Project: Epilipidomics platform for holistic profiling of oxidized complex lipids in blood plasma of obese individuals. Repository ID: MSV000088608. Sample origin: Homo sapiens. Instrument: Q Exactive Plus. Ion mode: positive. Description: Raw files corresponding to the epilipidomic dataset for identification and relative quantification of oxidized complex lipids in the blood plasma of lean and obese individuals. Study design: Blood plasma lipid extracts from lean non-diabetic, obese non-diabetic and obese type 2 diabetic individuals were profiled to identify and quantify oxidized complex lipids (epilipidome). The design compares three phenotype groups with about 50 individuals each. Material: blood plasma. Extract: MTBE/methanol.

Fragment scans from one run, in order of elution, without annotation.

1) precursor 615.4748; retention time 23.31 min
57.0707 [100%]; 67.0550 [51%]; 71.0863 [88%]; 89.0603 [90%];
95.0857 [77%]; 110.9560 [39%]; 146.8506 [45%]; 168.8764 [48%];
346.2081 [43%]; 458.7895 [54%]

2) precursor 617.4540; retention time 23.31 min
53.0722 [62%]; 57.0708 [95%]; 69.0706 [84%]; 73.0294 [89%];
81.0704 [100%]; 89.0601 [82%]; 144.1508 [63%]; 416.1347 [77%];
513.8573 [80%]; 522.2670 [79%]; 585.2176 [96%]

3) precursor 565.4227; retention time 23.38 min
57.0707 [90%]; 60.9223 [31%]; 95.0861 [57%]; 109.1015 [38%];
190.0759 [30%]; 282.2787 [100%]; 310.3102 [49%]; 363.3598 [39%]

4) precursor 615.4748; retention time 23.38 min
89.0603 [100%]; 144.1802 [43%]; 247.1299 [70%]; 350.9166 [43%];
511.0518 [54%]

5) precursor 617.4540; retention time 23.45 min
54.2944 [5%]; 63.3962 [5%]; 65.1743 [4%]; 71.3060 [100%];
73.0291 [7%]; 86.0972 [14%]; 97.3239 [4%]; 97.7059 [20%];
117.3627 [5%]; 126.8219 [5%]; 156.2874 [5%]

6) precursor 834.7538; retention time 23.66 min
67.0546 [44%]; 71.0863 [72%]; 81.0705 [87%]; 91.0577 [100%];
95.0860 [54%]; 135.1165 [38%]; 167.0551 [49%]; 184.0726 [56%];
236.7965 [31%]; 239.0942 [30%]; 295.3395 [33%]; 698.9841 [34%]

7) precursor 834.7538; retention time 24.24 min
82.8973 [37%]; 83.0865 [47%]; 86.0969 [50%]; 91.0579 [100%];
100.8525 [38%]; 106.9850 [37%]; 153.9979 [38%]; 184.0727 [73%];
362.8260 [53%]; 445.9579 [50%]; 682.5406 [50%]

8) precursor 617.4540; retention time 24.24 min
73.0292 [88%]; 82.9646 [66%]; 86.0969 [100%]; 87.0447 [64%];
145.8996 [72%]; 179.9070 [83%]; 322.8958 [81%]; 421.3655 [68%]

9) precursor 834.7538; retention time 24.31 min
83.0858 [62%]; 91.0578 [78%]; 140.9281 [55%]; 184.0732 [100%];
299.0620 [66%]

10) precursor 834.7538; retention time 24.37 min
59.9559 [28%]; 91.0584 [41%]; 97.1014 [35%]; 156.1017 [29%];
184.0733 [100%]; 348.7450 [30%]; 357.0746 [31%]; 484.0534 [41%];
641.3109 [39%]

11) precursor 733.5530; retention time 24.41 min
55.0188 [6%]; 57.0708 [11%]; 67.0666 [2%]; 71.0863 [14%];
74.9908 [8%]; 81.0707 [4%]; 83.0861 [4%]; 85.1017 [9%];
97.1016 [3%]; 102.9852 [52%]; 103.9891 [3%]; 115.0681 [3%];
120.9955 [100%]; 121.9988 [7%]; 144.0326 [2%]; 193.0166 [9%];
227.8695 [3%]; 227.8883 [3%]; 243.0986 [3%]; 363.0612 [3%];
637.3652 [3%]; 645.5447 [3%]

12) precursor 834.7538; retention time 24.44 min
67.0549 [37%]; 72.0570 [28%]; 81.0703 [36%]; 91.0577 [50%];
92.8976 [27%]; 184.0732 [100%]; 186.0623 [30%]; 320.8652 [29%];
584.8833 [33%]
